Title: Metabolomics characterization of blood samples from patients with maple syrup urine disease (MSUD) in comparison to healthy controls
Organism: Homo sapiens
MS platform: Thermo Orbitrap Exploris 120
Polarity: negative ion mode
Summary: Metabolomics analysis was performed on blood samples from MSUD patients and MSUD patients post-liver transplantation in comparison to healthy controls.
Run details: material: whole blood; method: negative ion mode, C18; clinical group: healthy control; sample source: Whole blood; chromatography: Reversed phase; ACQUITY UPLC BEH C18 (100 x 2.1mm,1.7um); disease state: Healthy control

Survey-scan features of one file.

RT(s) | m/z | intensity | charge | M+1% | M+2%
4 | 177.968 | 9.5e5 | - | - | -
5 | 116.929 | 2.7e6 | - | - | -
6 | 116.929 | 2.6e6 | - | - | -
6 | 235.974 | 6.4e6 | - | - | -
8 | 116.929 | 2.6e6 | - | - | -
11 | 235.974 | 6.5e6 | - | - | -
12 | 145.963 | 2.5e6 | - | - | -
14 | 235.974 | 6.8e6 | - | - | -
14 | 177.968 | 9.8e5 | - | - | -
14 | 116.929 | 2.7e6 | - | - | -
15 | 145.963 | 2.5e6 | - | - | -
18 | 116.929 | 2.7e6 | - | - | -
18 | 177.968 | 1.0e6 | - | - | -
18 | 235.974 | 6.6e6 | - | - | -
18 | 145.963 | 2.6e6 | - | - | -
19 | 145.963 | 2.6e6 | - | - | -
20 | 116.929 | 2.7e6 | - | - | -
20 | 177.968 | 9.8e5 | - | - | -
22 | 235.974 | 6.7e6 | - | - | -
22 | 177.968 | 1.0e6 | - | - | -
23 | 221.958 | 8.5e5 | - | - | -
25 | 116.929 | 2.9e6 | - | - | -
25 | 216.854 | 2.7e6 | - | - | -
25 | 419.988 | 1.8e6 | 1 | 13 | -
25 | 217.003 | 1.1e6 | - | - | -
25 | 364.877 | 1.7e7 | 1 | 10 | 2
25 | 166.975 | 4.7e6 | - | - | -
25 | 145.963 | 3.1e6 | - | - | -
25 | 346.867 | 2.0e6 | 1 | 10 | -
25 | 126.965 | 9.9e5 | - | - | -
25 | 362.883 | 9.1e5 | - | - | -
25 | 329.030 | 5.5e6 | 1 | 10 | -
25 | 158.939 | 3.8e6 | 1 | 2 | 3
25 | 320.062 | 3.0e6 | 1 | 12 | -
25 | 302.052 | 1.2e6 | 1 | 16 | -
25 | 348.001 | 1.5e7 | 1 | 9 | 1
25 | 347.003 | 6.8e6 | - | - | -
25 | 530.911 | 3.9e6 | 1 | 9 | 5
25 | 348.998 | 2.7e6 | - | - | -
25 | 613.960 | 1.6e6 | 1 | 27 | 6
25 | 184.986 | 1.1e6 | - | - | -
25 | 612.962 | 8.5e5 | - | - | -
26 | 264.952 | 8.7e7 | 1 | 3 | 2
26 | 166.975 | 6.0e6 | 1 | 4 | 1
26 | 391.009 | 4.7e6 | 1 | 11 | 3
26 | 604.948 | 1.0e6 | 1 | 8 | -
26 | 266.900 | 9.9e5 | - | - | -
26 | 191.020 | 6.4e7 | 1 | 7 | 1
26 | 338.989 | 1.3e7 | 1 | 7 | 3
26 | 557.043 | 7.3e6 | 1 | 14 | 5
26 | 111.009 | 3.3e6 | 1 | 4 | -
26 | 145.963 | 3.0e6 | - | - | -
26 | 459.066 | 2.4e6 | 1 | 14 | 5
26 | 173.009 | 1.5e6 | - | - | -
26 | 284.911 | 1.5e6 | - | - | -
26 | 291.083 | 2.0e8 | 1 | 11 | 1
26 | 477.076 | 2.8e6 | 1 | 14 | 5
26 | 631.080 | 1.7e6 | 1 | 20 | -
26 | 583.174 | 1.7e6 | 1 | 21 | -
26 | 292.081 | 1.6e6 | - | - | -
26 | 639.094 | 1.4e6 | - | - | -
26 | 275.017 | 9.0e5 | - | - | -
27 | 389.051 | 9.5e6 | 1 | 10 | 4
27 | 184.986 | 4.6e6 | 1 | 3 | -
27 | 640.092 | 2.5e6 | 1 | 30 | -
27 | 405.028 | 1.8e6 | 1 | 12 | 9
27 | 147.030 | 1.8e6 | - | - | -
27 | 115.004 | 1.6e6 | - | - | -
27 | 145.014 | 1.2e6 | - | - | -
27 | 88.988 | 1.2e6 | - | - | -
27 | 362.919 | 1.0e6 | - | - | -
27 | 133.014 | 2.5e7 | 1 | 3 | 1
27 | 96.960 | 4.6e6 | - | - | -
27 | 112.937 | 4.4e6 | - | - | -
27 | 338.067 | 1.9e6 | 1 | 13 | -
27 | 306.940 | 1.2e6 | - | - | -
27 | 282.953 | 1.1e6 | - | - | -
27 | 354.061 | 1.0e6 | - | - | -
27 | 96.970 | 7.5e6 | - | - | -
27 | 304.982 | 2.0e6 | - | - | -
27 | 320.959 | 1.5e6 | - | - | -
27 | 78.959 | 2.1e6 | - | - | -
27 | 385.871 | 9.1e5 | - | - | -
28 | 261.038 | 2.7e6 | 1 | 6 | -
28 | 389.060 | 1.9e6 | - | - | -
28 | 134.895 | 3.9e7 | - | - | -
28 | 135.030 | 1.3e7 | 1 | 5 | -
28 | 136.892 | 1.2e7 | - | - | -
28 | 207.015 | 7.1e6 | 1 | 6 | -
28 | 135.895 | 4.6e6 | 1 | 5 | 36
28 | 461.082 | 4.0e6 | 1 | 13 | -
28 | 112.937 | 3.2e6 | - | - | -
28 | 145.963 | 2.9e6 | - | - | -
28 | 259.022 | 2.8e6 | 1 | 8 | 12
28 | 153.869 | 2.7e6 | - | - | -
28 | 261.073 | 2.4e6 | - | - | -
28 | 254.982 | 2.3e6 | - | - | -
28 | 268.916 | 2.1e6 | - | - | -
28 | 196.895 | 1.8e6 | - | - | -
28 | 129.019 | 1.6e6 | - | - | -
28 | 176.936 | 1.2e6 | - | - | -
28 | 101.024 | 9.1e5 | - | - | -
28 | 195.051 | 6.8e7 | 1 | 7 | 1
28 | 133.014 | 2.4e7 | - | - | -
28 | 96.970 | 2.3e7 | - | - | -
28 | 146.046 | 1.8e7 | 1 | 7 | 1
28 | 132.030 | 1.6e7 | 1 | 3 | 1
28 | 172.830 | 6.7e6 | - | - | -
28 | 132.946 | 5.2e6 | - | - | -
28 | 147.030 | 5.0e6 | - | - | -
28 | 92.928 | 4.9e6 | - | - | -
28 | 179.056 | 4.4e6 | - | - | -
28 | 145.014 | 4.1e6 | - | - | -
28 | 168.991 | 3.5e6 | - | - | -
28 | 174.829 | 2.6e6 | - | - | -
28 | 267.072 | 2.2e6 | - | - | -
28 | 313.065 | 1.7e6 | - | - | -
28 | 203.067 | 1.7e6 | - | - | -
28 | 115.004 | 1.5e6 | - | - | -
28 | 154.928 | 1.4e6 | - | - | -
28 | 174.827 | 1.2e6 | - | - | -
28 | 174.041 | 1.1e6 | - | - | -
28 | 128.035 | 1.0e6 | - | - | -
28 | 105.019 | 9.3e5 | - | - | -
28 | 158.939 | 9.0e5 | - | - | -
28 | 175.036 | 8.6e5 | - | - | -
28 | 141.017 | 1.6e7 | - | - | -
28 | 215.067 | 4.5e6 | 1 | 8 | -
28 | 352.997 | 1.8e6 | 1 | 11 | 65
28 | 329.039 | 1.5e6 | - | - | -
29 | 108.902 | 1.6e7 | - | - | -
29 | 110.899 | 9.6e6 | - | - | -
29 | 156.991 | 6.3e6 | - | - | -
29 | 96.922 | 2.8e6 | - | - | -
29 | 112.896 | 1.5e6 | - | - | -
29 | 80.917 | 8.9e5 | - | - | -
29 | 329.030 | 8.4e6 | 1 | 10 | -
29 | 102.957 | 3.3e6 | - | - | -
29 | 424.943 | 1.4e6 | - | - | -
29 | 104.954 | 1.0e6 | - | - | -
29 | 78.919 | 9.3e5 | - | - | -
29 | 288.882 | 9.2e5 | - | - | -
29 | 272.908 | 8.8e5 | - | - | -
29 | 116.972 | 1.5e7 | 1 | 2 | 18
29 | 132.946 | 8.1e6 | 1 | 2 | 32
29 | 305.023 | 7.1e6 | - | - | -
29 | 403.000 | 5.7e6 | - | - | -
29 | 366.986 | 4.4e6 | 1 | 10 | 11
29 | 387.026 | 3.5e6 | - | - | -
29 | 124.007 | 3.2e6 | - | - | -
29 | 312.927 | 2.5e6 | - | - | -
29 | 164.012 | 2.2e6 | - | - | -
29 | 394.930 | 2.1e6 | - | - | -
29 | 118.931 | 1.9e6 | - | - | -
29 | 296.953 | 1.8e6 | - | - | -
29 | 464.962 | 1.8e6 | - | - | -
29 | 291.008 | 1.6e6 | - | - | -
29 | 386.859 | 1.1e6 | - | - | -
29 | 104.035 | 1.1e6 | - | - | -
29 | 378.956 | 1.0e6 | - | - | -
29 | 370.885 | 1.0e6 | - | - | -
29 | 314.924 | 9.5e5 | - | - | -
29 | 396.927 | 9.3e5 | - | - | -
29 | 388.856 | 9.1e5 | - | - | -
29 | 372.882 | 9.0e5 | - | - | -
29 | 380.914 | 8.4e5 | - | - | -
30 | 156.991 | 3.9e7 | 1 | 5 | 7
30 | 127.001 | 1.3e7 | 1 | 3 | -
30 | 320.997 | 6.7e6 | 1 | 12 | 8
30 | 336.971 | 6.7e6 | 1 | 9 | 14
30 | 223.020 | 5.6e6 | - | - | -
30 | 418.974 | 4.9e6 | 1 | 10 | 12
30 | 434.948 | 4.5e6 | 1 | 8 | 17
30 | 238.994 | 4.2e6 | 1 | 8 | 8
30 | 335.035 | 4.0e6 | 1 | 15 | -
30 | 433.011 | 3.3e6 | 1 | 17 | 15
30 | 448.986 | 3.3e6 | - | - | -
30 | 352.945 | 3.1e6 | - | - | -
30 | 142.020 | 2.6e6 | - | - | -
30 | 500.977 | 2.3e6 | - | - | -
30 | 88.040 | 2.2e6 | - | - | -
30 | 322.955 | 2.1e6 | - | - | -
30 | 516.951 | 2.1e6 | - | - | -
30 | 410.904 | 2.1e6 | - | - | -
30 | 306.981 | 2.1e6 | - | - | -
30 | 404.958 | 2.0e6 | - | - | -
30 | 530.989 | 1.8e6 | - | - | -
30 | 420.932 | 1.6e6 | - | - | -
30 | 254.968 | 1.6e6 | - | - | -
30 | 532.925 | 1.6e6 | - | - | -
30 | 170.043 | 1.5e6 | - | - | -
30 | 328.901 | 1.4e6 | - | - | -
30 | 388.984 | 1.4e6 | - | - | -
30 | 450.922 | 1.4e6 | - | - | -
30 | 253.031 | 1.4e6 | - | - | -
30 | 492.907 | 1.4e6 | - | - | -
30 | 209.004 | 1.3e6 | - | - | -
30 | 546.964 | 1.3e6 | - | - | -
30 | 502.936 | 1.1e6 | - | - | -
30 | 508.881 | 1.1e6 | - | - | -
30 | 224.978 | 1.1e6 | - | - | -
30 | 417.037 | 1.1e6 | - | - | -
30 | 112.986 | 1.1e6 | - | - | -
30 | 412.901 | 1.1e6 | - | - | -
30 | 515.015 | 1.0e6 | - | - | -
30 | 450.983 | 1.0e6 | - | - | -
30 | 614.928 | 9.8e5 | - | - | -
30 | 338.929 | 9.6e5 | - | - | -
30 | 426.878 | 8.9e5 | - | - | -
30 | 590.884 | 8.9e5 | - | - | -
30 | 598.954 | 8.5e5 | - | - | -
30 | 89.024 | 7.5e7 | 1 | 4 | 1
30 | 171.027 | 2.2e7 | 1 | 5 | -
30 | 313.053 | 1.4e7 | 1 | 11 | 13
30 | 201.038 | 1.3e7 | 1 | 7 | -
30 | 217.012 | 8.9e6 | 1 | 7 | 8
30 | 351.009 | 8.6e6 | 1 | 13 | 22
30 | 142.975 | 8.2e6 | 1 | 3 | 7
30 | 187.001 | 8.1e6 | - | - | -
30 | 145.062 | 3.7e6 | - | - | -
30 | 162.957 | 2.1e6 | - | - | -
30 | 146.983 | 1.9e6 | - | - | -
30 | 172.986 | 1.9e6 | - | - | -
30 | 227.065 | 1.5e6 | - | - | -
30 | 200.054 | 1.4e6 | - | - | -
30 | 434.970 | 1.1e6 | - | - | -
30 | 418.995 | 1.0e6 | - | - | -
30 | 243.039 | 8.4e5 | - | - | -
30 | 118.051 | 1.9e6 | - | - | -
30 | 71.014 | 1.5e6 | - | - | -
30 | 269.088 | 2.8e7 | 1 | 10 | 2
30 | 305.069 | 5.5e6 | 2 | 22 | -
30 | 119.035 | 3.5e6 | - | - | -
30 | 611.145 | 3.0e6 | 1 | 22 | 8
30 | 101.024 | 2.3e6 | - | - | -
30 | 649.101 | 2.2e6 | 1 | 21 | -
30 | 671.083 | 1.2e6 | - | - | -
30 | 687.056 | 1.1e6 | - | - | -
30 | 633.127 | 1.1e6 | - | - | -
30 | 337.054 | 1.1e6 | - | - | -
30 | 709.038 | 8.9e5 | - | - | -
31 | 215.033 | 2.0e7 | 1 | 6 | 32
31 | 179.056 | 1.9e7 | 1 | 7 | 1
31 | 343.995 | 1.0e7 | 1 | 9 | -
31 | 113.024 | 2.9e6 | - | - | -
31 | 239.077 | 2.7e6 | 1 | 8 | -
31 | 161.046 | 2.6e6 | 1 | 9 | -
31 | 181.072 | 2.0e6 | - | - | -
31 | 225.062 | 1.5e6 | - | - | -
31 | 143.035 | 1.4e6 | - | - | -
31 | 87.009 | 1.2e6 | - | - | -
31 | 89.024 | 4.0e7 | - | - | -
31 | 71.014 | 9.2e6 | 1 | 5 | -
31 | 87.009 | 4.9e6 | 1 | 2 | -
31 | 310.114 | 2.4e6 | - | - | -
31 | 267.072 | 2.2e6 | - | - | -
31 | 308.099 | 1.9e6 | - | - | -
31 | 543.945 | 1.4e6 | 1 | 11 | -
32 | 347.040 | 3.8e7 | 1 | 10 | 2
32 | 154.062 | 7.9e6 | 1 | 6 | -
32 | 384.996 | 6.9e6 | 1 | 11 | 7
32 | 128.035 | 5.3e6 | - | - | -
32 | 369.022 | 3.5e6 | - | - | -
32 | 420.972 | 1.3e6 | - | - | -
32 | 466.999 | 1.2e6 | - | - | -
32 | 482.973 | 9.4e5 | 1 | 21 | -
32 | 404.999 | 8.8e5 | - | - | -
32 | 442.955 | 8.6e5 | - | - | -
32 | 167.021 | 3.1e7 | 1 | 6 | -
32 | 88.040 | 4.2e6 | - | - | -
32 | 505.989 | 4.1e6 | 1 | 10 | -
32 | 130.062 | 3.3e6 | - | - | -
32 | 377.086 | 2.7e6 | 1 | 13 | 29
32 | 158.939 | 2.0e6 | - | - | -
32 | 290.088 | 1.9e6 | - | - | -
32 | 341.109 | 1.0e6 | - | - | -
32 | 212.065 | 9.2e5 | - | - | -
32 | 306.077 | 1.8e7 | 1 | 11 | -
32 | 199.038 | 1.7e7 | 1 | 6 | 36
32 | 201.026 | 8.2e6 | 1 | 6 | 13
32 | 426.022 | 7.7e6 | 1 | 11 | -
32 | 256.059 | 6.9e6 | 1 | 8 | 30
32 | 114.056 | 5.0e6 | - | - | -
32 | 558.065 | 3.7e6 | 1 | 17 | -
32 | 263.475 | 3.5e6 | - | - | -
32 | 223.082 | 3.4e6 | 1 | 7 | -
32 | 344.032 | 3.3e6 | - | - | -
32 | 187.010 | 2.0e6 | 1 | 11 | 15
32 | 328.059 | 1.9e6 | - | - | -
32 | 463.978 | 1.4e6 | - | - | -
32 | 346.056 | 1.4e6 | 1 | 11 | -
32 | 539.139 | 1.3e6 | - | - | -
32 | 275.054 | 1.2e6 | - | - | -
32 | 197.032 | 1.2e6 | - | - | -
32 | 134.895 | 1.1e6 | - | - | -
32 | 587.979 | 1.0e6 | 1 | 26 | -
32 | 596.021 | 9.7e5 | - | - | -
32 | 258.075 | 9.5e5 | - | - | -
32 | 178.018 | 8.6e5 | - | - | -
32 | 202.026 | 9.8e5 | - | - | -
32 | 163.061 | 9.2e5 | - | - | -
32 | 176.981 | 9.2e5 | - | - | -
33 | 89.024 | 3.1e7 | - | - | -
33 | 116.072 | 5.5e6 | 1 | 6 | -
33 | 253.093 | 3.4e6 | 1 | 11 | -
33 | 103.040 | 2.8e6 | - | - | -
33 | 112.052 | 1.1e6 | - | - | -
33 | 310.114 | 2.6e6 | 1 | 12 | -
33 | 171.027 | 1.3e6 | - | - | -
33 | 283.103 | 1.3e6 | - | - | -
33 | 126.965 | 8.8e5 | - | - | -
33 | 132.946 | 2.5e6 | - | - | -
33 | 296.135 | 2.3e6 | 1 | 12 | -
33 | 108.902 | 2.3e6 | - | - | -
33 | 96.970 | 1.2e6 | - | - | -
33 | 198.075 | 1.1e6 | - | - | -
33 | 214.049 | 1.0e6 | - | - | -
33 | 228.085 | 8.9e5 | - | - | -
34 | 141.017 | 3.1e7 | - | - | -
34 | 94.925 | 1.8e6 | - | - | -
34 | 385.957 | 9.2e5 | - | - | -
34 | 134.943 | 8.5e5 | - | - | -
34 | 89.024 | 4.0e7 | 1 | 4 | -
34 | 179.056 | 6.4e6 | - | - | -
34 | 110.899 | 1.6e6 | - | - | -
34 | 89.024 | 3.9e7 | 1 | 4 | -
34 | 201.038 | 5.1e6 | 1 | 7 | 2
34 | 116.972 | 3.7e6 | 1 | 3 | 37
34 | 171.028 | 1.7e6 | 1 | 8 | -
34 | 336.971 | 1.3e6 | - | - | -
34 | 223.020 | 1.2e6 | 1 | 9 | -
34 | 154.062 | 1.2e6 | - | - | -
34 | 366.986 | 1.0e6 | 1 | 10 | 22
35 | 89.024 | 4.1e7 | 1 | 4 | -
35 | 269.088 | 3.2e7 | 1 | 10 | 2
35 | 92.928 | 2.6e6 | - | - | -
35 | 132.946 | 2.6e6 | 1 | 2 | -
35 | 320.997 | 1.3e6 | 1 | 10 | -
35 | 347.003 | 9.9e5 | - | - | -
35 | 302.908 | 9.2e5 | - | - | -
35 | 264.952 | 1.9e6 | - | - | -
35 | 100.934 | 1.1e6 | - | - | -
35 | 130.944 | 1.0e6 | - | - | -
35 | 132.946 | 2.6e6 | - | - | -
35 | 195.051 | 2.4e6 | 1 | 7 | -
36 | 187.042 | 1.6e6 | 1 | 23 | -
36 | 96.970 | 1.4e6 | - | - | -
36 | 348.001 | 2.7e6 | 1 | 12 | -
36 | 89.024 | 3.3e7 | - | - | -
36 | 92.928 | 2.5e6 | - | - | -
36 | 100.934 | 1.2e6 | - | - | -
36 | 212.090 | 9.5e5 | - | - | -
36 | 228.064 | 8.7e5 | - | - | -
37 | 132.946 | 1.9e6 | - | - | -
37 | 89.024 | 3.4e7 | - | - | -
37 | 167.021 | 1.6e6 | - | - | -
37 | 277.074 | 1.3e6 | - | - | -
37 | 110.899 | 1.0e6 | - | - | -
38 | 71.014 | 1.5e6 | - | - | -
38 | 157.994 | 8.4e5 | - | - | -
38 | 142.020 | 9.0e5 | - | - | -
39 | 71.014 | 1.4e6 | - | - | -
39 | 126.965 | 8.9e5 | - | - | -
39 | 367.105 | 1.2e6 | 1 | 12 | -
40 | 130.087 | 4.9e6 | 1 | 7 | -
40 | 180.067 | 2.3e6 | 1 | 9 | -
40 | 116.929 | 1.7e6 | - | - | -
40 | 235.974 | 4.7e6 | - | - | -
40 | 145.963 | 2.8e6 | - | - | -
41 | 130.087 | 4.7e6 | - | - | -
41 | 134.895 | 1.7e6 | - | - | -
41 | 145.963 | 2.7e6 | - | - | -
41 | 160.936 | 1.7e6 | - | - | -
41 | 201.026 | 8.9e5 | - | - | -
42 | 116.929 | 3.9e6 | - | - | -
42 | 126.965 | 8.8e5 | - | - | -
42 | 177.968 | 8.4e5 | - | - | -
44 | 235.974 | 6.2e6 | - | - | -
44 | 134.895 | 8.8e5 | - | - | -
44 | 216.854 | 8.4e5 | - | - | -
45 | 116.929 | 3.8e6 | - | - | -
46 | 145.963 | 2.8e6 | - | - | -
46 | 216.854 | 8.7e5 | 1 | 1 | -
46 | 134.895 | 8.4e5 | - | - | -
46 | 235.974 | 6.2e6 | - | - | -
46 | 141.017 | 8.4e5 | - | - | -
47 | 235.974 | 6.2e6 | - | - | -
47 | 145.963 | 2.6e6 | - | - | -
47 | 177.968 | 8.9e5 | - | - | -
48 | 116.929 | 3.4e6 | - | - | -
48 | 145.963 | 2.7e6 | - | - | -
48 | 177.968 | 8.8e5 | - | - | -
50 | 126.965 | 8.8e5 | - | - | -
50 | 145.963 | 2.8e6 | - | - | -
50 | 177.968 | 8.7e5 | - | - | -
51 | 116.929 | 3.2e6 | - | - | -
51 | 177.968 | 9.0e5 | - | - | -
52 | 235.974 | 6.4e6 | - | - | -
52 | 126.965 | 8.6e5 | - | - | -
54 | 235.974 | 6.2e6 | - | - | -
